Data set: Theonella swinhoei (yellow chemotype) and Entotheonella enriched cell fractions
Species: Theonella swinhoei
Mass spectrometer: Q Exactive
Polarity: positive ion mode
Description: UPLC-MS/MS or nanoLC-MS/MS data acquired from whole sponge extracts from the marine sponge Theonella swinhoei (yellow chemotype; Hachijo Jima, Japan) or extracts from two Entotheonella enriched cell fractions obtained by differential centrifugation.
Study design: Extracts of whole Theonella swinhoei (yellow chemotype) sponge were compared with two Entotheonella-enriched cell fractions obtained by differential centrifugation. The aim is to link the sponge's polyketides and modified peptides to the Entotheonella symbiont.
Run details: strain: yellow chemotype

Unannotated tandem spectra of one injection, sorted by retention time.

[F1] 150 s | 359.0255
	57.9879   4
	73.0470   19
	91.0572   100
	92.0446   10
	95.0328   4
	202.0816   4
	285.0052   6
	342.9951   16
	344.9709   5
	359.0244   25

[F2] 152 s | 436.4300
	149.0220   100
	150.0257   10
	167.0327   16
	281.9462   2
	301.2885   3

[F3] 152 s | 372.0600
	111.0434   59
	112.0470   4
	129.0536   100
	130.0569   9
	143.0691   5
	147.0639   59
	148.0671   6
	174.9904   3
	285.0072   9
	355.0670   3

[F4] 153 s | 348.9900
	101.0592   100
	122.1315   6
	128.9530   5
	139.0143   11
	149.0222   22
	272.9797   23
	274.9771   7
	308.2996   6
	348.9865   21

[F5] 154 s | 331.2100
	98.9838   100
	107.9663   4
	128.9525   3
	174.9905   6
	176.9877   6
	329.1537   8
	329.1904   27
	331.2059   65

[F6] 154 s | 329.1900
	98.9838   100
	107.9662   5
	174.9906   9
	176.9878   5
	268.9751   2
	327.1749   4
	329.1906   24

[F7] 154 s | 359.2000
	220.9326   51
	231.1188   2
	288.9178   3
	311.1797   2
	313.1954   10
	341.3037   2
	357.1852   28
	357.2204   5
	359.2005   100

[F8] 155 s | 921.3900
	90.9764   34
	106.9502   6
	107.9662   9
	158.9627   44
	174.9364   4
	175.9528   3
	226.9495   100
	242.9236   10
	243.9393   23
	288.9192   3

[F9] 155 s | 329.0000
	91.0572   5
	98.9839   100
	107.9664   2
	116.9940   5
	174.9909   2
	268.9762   2
	327.1741   3

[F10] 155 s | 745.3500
	106.9501   3
	107.9663   3
	158.9627   44
	174.9366   3
	200.9505   25
	226.9494   100
	227.9529   4
	242.9232   8
	243.9397   13
	294.9363   3
	311.9265   2
	336.9241   2
	362.9231   13
	379.9135   4
	430.9092   3
	447.8995   3

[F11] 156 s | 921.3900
	275.8882   3
	294.9356   29
	310.9095   19
	311.9264   27
	362.9228   100
	376.9355   2
	378.8963   37
	379.9120   36
	411.8642   2
	430.9098   38
	446.8849   9
	447.9006   28
	458.8553   3
	498.8975   7
	515.8877   7
	526.8432   7
	566.8837   2
	594.8296   8
	662.8171   3
	730.8046   6

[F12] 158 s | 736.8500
	158.9627   42
	226.9495   100
	227.9530   4
	294.9362   4
	362.9231   14
	430.9102   4

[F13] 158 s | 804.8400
	158.9627   31
	226.9494   100
	227.9526   3
	294.9362   6
	362.9229   24
	430.9100   10

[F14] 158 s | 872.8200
	158.9627   30
	226.9494   100
	227.9526   4
	294.9362   6
	362.9229   32
	363.9261   2
	430.9100   19
	498.8968   2

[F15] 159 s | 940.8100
	158.9626   29
	226.9494   100
	227.9526   3
	294.9361   8
	362.9228   41
	363.9258   3
	430.9099   31
	431.9131   2
	498.8969   5
	566.8847   2

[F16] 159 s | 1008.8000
	158.9628   30
	226.9495   100
	227.9528   4
	294.9361   8
	362.9232   48
	363.9262   3
	430.9102   43
	431.9140   3
	498.8986   10
	566.8855   5

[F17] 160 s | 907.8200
	158.9628   20
	226.9496   100
	227.9528   4
	294.9367   4
	362.9233   12
	430.9105   6

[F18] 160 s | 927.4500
	90.9764   100
	158.9628   74
	200.9502   13
	226.9496   93
	227.9533   5
	243.9392   2
	244.9215   5
	336.9243   4
	362.9227   9
	430.9085   7

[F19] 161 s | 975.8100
	158.9627   17
	226.9494   100
	227.9527   4
	294.9361   5
	362.9228   19
	430.9100   11

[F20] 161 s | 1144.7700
	158.9628   30
	226.9495   100
	294.9368   8
	362.9234   55
	363.9257   2
	430.9099   65
	431.9116   4
	498.8965   20
	566.8851   17
	634.8685   7
	702.8561   6

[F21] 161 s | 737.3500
	158.9627   40
	226.9495   100
	227.9530   4
	294.9363   3
	362.9232   14
	430.9103   4

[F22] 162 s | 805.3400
	158.9628   32
	226.9495   100
	227.9533   3
	228.9536   2
	294.9365   5
	362.9227   23
	430.9107   10

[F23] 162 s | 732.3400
	158.9628   48
	216.9209   29
	218.9179   10
	226.9495   100
	227.9527   3
	294.9362   4
	352.8945   13
	354.8918   5
	362.9231   9
	420.8812   6
	422.8789   2
	430.9102   3
	491.0561   3

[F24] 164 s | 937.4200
	80.9477   30
	82.9447   12
	90.9764   47
	96.9215   4
	106.9500   3
	158.9626   29
	198.8603   4
	206.8922   15
	208.8890   17
	216.9208   100
	217.9246   3
	218.9178   42
	226.9494   41
	232.8945   3
	256.8187   3
	264.8499   5
	266.8471   9
	274.8779   4
	276.8753   4
	334.8331   3
	342.8656   3
	402.8208   3

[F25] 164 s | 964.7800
	80.9477   78
	82.9448   21
	90.9764   99
	96.9214   20
	98.9188   12
	106.9500   7
	158.9627   50
	196.8632   10
	198.8602   9
	206.8920   27
	208.8893   18
	216.9207   100
	218.9177   30
	226.9493   63
	232.8943   12
	234.8922   9
	254.8213   17
	256.8188   23
	258.8153   7
	264.8500   22
	266.8469   17
	392.7919   7

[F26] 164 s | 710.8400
	98.9183   4
	138.9051   4
	158.9630   22
	196.8632   25
	198.8600   15
	206.8921   71
	208.8889   24
	216.9208   100
	218.9183   20
	226.9488   23
	232.8951   4
	254.8210   31
	256.8187   30
	264.8495   35
	266.8480   18
	274.8791   4
	324.8054   4
	380.7645   3
	390.7986   4
	400.8235   3
	402.8217   3
	551.2438   3

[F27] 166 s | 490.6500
	138.9054   27
	140.9025   30
	146.0842   5
	196.2523   6
	196.8635   72
	198.8605   100
	200.8576   26
	219.2631   5
	254.8217   26
	256.8185   63
	258.8156   32
	300.7627   6
	324.3118   6
	371.2599   7

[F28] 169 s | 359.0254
	57.0701   5
	65.0228   4
	71.0859   9
	73.0469   21
	80.9479   4
	80.9927   4
	83.0856   4
	91.0572   100
	92.0370   4
	93.0541   4
	129.0180   5
	135.0140   19
	157.0374   4
	158.1585   5
	179.0037   53
	285.0074   6
	313.1965   8
	342.9937   16
	344.9729   10
	359.0262   10

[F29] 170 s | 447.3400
	149.0222   21
	343.0829   3
	345.0984   21
	357.0533   3
	357.0979   100
	358.1014   14
	359.0267   4
	359.1094   3
	375.1085   9
	389.0870   22
	401.0848   3
	403.1041   14
	411.0692   4

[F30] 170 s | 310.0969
	59.0495   4
	132.1010   100
	133.1044   7
	135.0139   18
	179.0033   46
	180.0068   3

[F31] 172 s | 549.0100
	196.8635   4
	198.8605   7
	256.8189   11
	491.0561   100
	492.0580   11

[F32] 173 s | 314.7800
	91.0574   18
	92.0375   12
	117.0692   12
	124.0357   8
	138.9053   100
	140.9023   77
	149.0211   6
	152.0306   24
	162.9818   6
	164.9287   5
	179.0030   6
	188.0332   83
	196.8638   87
	198.8606   100
	200.8577   8
	225.0407   97
	226.0401   10
	227.0194   6
	227.0393   7
	253.0771   33
	299.0625   30
	313.1593   87

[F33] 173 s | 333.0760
	80.9473   3
	87.0440   5
	96.9214   5
	98.9186   5
	98.9839   46
	135.0141   15
	155.0802   75
	156.0836   6
	157.0953   5
	179.0033   100
	180.0067   7
	331.2067   17

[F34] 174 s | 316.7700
	92.0443   6
	117.0692   4
	121.1007   4
	124.0362   6
	135.0137   6
	138.9054   26
	140.9024   41
	141.0648   54
	142.8996   5
	152.0307   6
	164.9288   4
	168.0677   4
	179.0034   7
	188.0335   38
	196.8632   17
	198.8606   35
	200.8573   16
	235.0671   4
	253.0768   11
	272.0536   4
	299.0599   6
	315.1746   100

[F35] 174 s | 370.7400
	111.0435   63
	112.0468   3
	129.0537   100
	130.0567   6
	138.9055   22
	140.9022   8
	143.0692   4
	147.0639   62
	148.0673   3
	193.0185   6
	196.8636   23
	198.8609   11
	285.0074   12
	355.0644   3

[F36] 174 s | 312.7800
	91.0571   14
	92.0442   7
	132.1012   49
	133.1046   13
	135.0138   14
	138.9053   61
	140.9025   26
	155.0800   7
	157.0947   3
	158.1159   39
	159.1196   5
	179.0030   72
	180.0071   7
	196.8634   77
	198.8607   46
	225.0410   100
	226.0412   16
	227.0192   7
	227.0389   6
	239.0932   18
	240.0955   4
	299.0578   6

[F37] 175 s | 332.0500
	92.0445   3
	95.0852   2
	96.9216   10
	98.9188   7
	98.9839   100
	135.0137   6
	155.0804   45
	156.0833   2
	174.9902   2
	176.9875   7
	179.0034   71
	330.1948   4

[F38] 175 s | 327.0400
	98.9839   100
	174.9908   14
	176.9877   3
	268.9758   3
	285.0069   2

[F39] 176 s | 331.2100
	96.9216   5
	98.9185   2
	98.9839   100
	116.9942   2
	155.0806   3
	174.9909   7
	176.9875   7
	179.0033   3
	329.1543   2
	329.1898   12
	331.2065   20

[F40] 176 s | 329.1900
	96.9215   2
	98.9838   100
	174.9907   10
	176.9874   4
	329.1909   10

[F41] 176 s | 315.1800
	91.0573   8
	117.0693   25
	138.9052   97
	140.9026   97
	160.0500   6
	164.9281   8
	170.1157   20
	179.8987   6
	188.0334   12
	191.9996   7
	196.8635   72
	198.8607   96
	200.8568   11
	225.0410   100
	226.0414   30
	227.0193   13
	227.0392   10
	245.8150   7
	256.8172   8
	299.0605   12
	313.1587   67

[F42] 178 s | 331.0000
	96.9215   6
	98.9839   100
	174.9909   7
	176.9880   7
	252.0744   4
	329.1540   2
	329.1910   13

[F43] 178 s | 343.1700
	107.9663   16
	198.8612   5
	231.9583   4
	233.0332   5
	268.9764   17
	285.0075   59
	286.0080   7
	287.0044   9
	325.9840   6
	343.1693   100

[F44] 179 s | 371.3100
	111.0435   58
	112.0467   5
	129.0537   100
	130.0570   5
	138.9054   16
	140.9019   5
	143.0689   4
	147.0639   58
	148.0668   5
	196.8633   17
	198.8605   9
	285.0070   6

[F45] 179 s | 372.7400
	111.0435   59
	112.0468   5
	129.0537   100
	130.0571   8
	138.9055   23
	140.9024   13
	143.0688   2
	147.0640   59
	148.0671   5
	196.8633   22
	198.8605   25
	200.8573   4
	285.0068   11
	286.0081   3
	371.2013   6

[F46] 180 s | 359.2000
	278.7368   4
	285.0064   6
	313.1944   7
	342.9964   7
	344.9723   9
	357.1848   34
	357.2230   5
	359.2007   100

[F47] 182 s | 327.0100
	98.9839   100
	174.9908   15
	176.9876   3
	268.9759   2

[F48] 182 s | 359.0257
	64.9808   4
	73.0470   7
	73.8903   5
	80.9478   30
	91.0572   100
	95.0851   6
	151.8186   5
	168.0633   5
	182.8922   5
	236.1967   5
	290.8027   6
	301.1331   6
	313.1960   20
	342.9926   8
	344.9774   5
	359.0239   8

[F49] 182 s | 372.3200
	111.0435   61
	112.0468   6
	129.0537   100
	130.0568   9
	138.9053   13
	140.9022   5
	143.0686   4
	147.0640   63
	148.0676   6
	196.8634   9
	198.8610   9
	285.0064   8

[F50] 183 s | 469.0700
	146.5372   5
	173.3612   7
	312.6229   7
	402.9250   8
	411.0718   11
	469.0744   100

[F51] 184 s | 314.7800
	91.0575   10
	92.0370   29
	117.0690   21
	132.0639   8
	138.9054   62
	140.9023   59
	154.0514   5
	160.0588   8
	176.0909   6
	181.0491   7
	196.8636   54
	198.8605   65
	200.8581   9
	211.0869   6
	225.0402   81
	226.0425   26
	227.0195   20
	227.0393   9
	313.1599   100

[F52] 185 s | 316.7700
	117.0693   3
	138.9050   10
	140.9024   22
	164.9287   5
	169.9436   3
	196.8630   3
	198.8601   18
	200.8569   11
	217.1210   2
	227.0390   3
	315.1437   4
	315.1748   100

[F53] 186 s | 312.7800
	91.0571   22
	92.0571   5
	95.0853   7
	112.8396   5
	138.9052   55
	140.9026   21
	196.8638   55
	198.8604   38
	200.8468   5
	225.0411   100
	226.0412   21
	227.0201   8
	227.0405   7
	228.0195   5
	239.0930   22
	299.0581   5

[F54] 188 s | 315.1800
	92.0379   11
	117.0688   17
	128.0038   8
	138.9055   65
	140.9028   56
	164.9278   9
	196.8634   34
	198.8607   90
	200.8566   9
	225.0409   97
	226.0421   30
	227.0200   15
	253.8985   9
	299.0590   9
	313.1594   100

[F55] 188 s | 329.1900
	98.9838   100
	116.9940   2
	174.9906   9
	176.9876   5
	329.1904   11

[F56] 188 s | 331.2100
	96.9215   2
	98.9839   100
	174.9905   7
	176.9876   6
	329.1545   3
	329.1912   10
	331.2058   20

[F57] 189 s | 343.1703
	71.0857   3
	73.0469   18
	80.9478   37
	82.9449   16
	91.0572   100
	92.0563   4
	95.8949   3
	98.9836   7
	107.9663   6
	140.9023   3
	150.9947   3
	268.9754   6
	285.0072   20
	286.0102   4
	297.1647   5
	343.1685   25

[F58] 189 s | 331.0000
	96.9215   2
	98.9838   100
	174.9909   9
	176.9874   8
	329.1537   3
	329.1908   11

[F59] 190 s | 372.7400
	111.0436   62
	112.0467   5
	129.0537   100
	130.0572   8
	138.9051   10
	140.9021   5
	143.0692   3
	147.0640   60
	148.0676   5
	196.8631   8
	198.8605   6
	285.0065   8
	371.2009   6

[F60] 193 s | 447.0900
	137.0375   6
	149.0222   89
	150.0251   10
	167.0538   7
	176.9926   6
	180.9653   5
	235.2286   6
	357.0981   50
	359.0230   12
	371.9013   7
	389.0858   12
	447.0913   100

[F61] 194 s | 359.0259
	51.0165   4
	57.0704   7
	61.9238   5
	63.0765   4
	65.0181   5
	73.0470   13
	75.9225   5
	80.9477   24
	91.0572   100
	107.0520   8
	111.8408   6
	161.1963   5
	285.0078   12
	313.1949   9
	337.6949   6
	357.1848   12
	359.0258   10

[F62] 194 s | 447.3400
	132.1599   5
	149.0222   100
	357.0979   47
	359.0244   11
	389.0897   11
	403.1027   9
	413.9871   8

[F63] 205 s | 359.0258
	69.0699   5
	73.0468   12
	91.0572   100
	92.0361   17
	107.0520   5
	161.1552   5
	222.0236   5
	285.0064   7
	342.9950   7
	359.0242   31
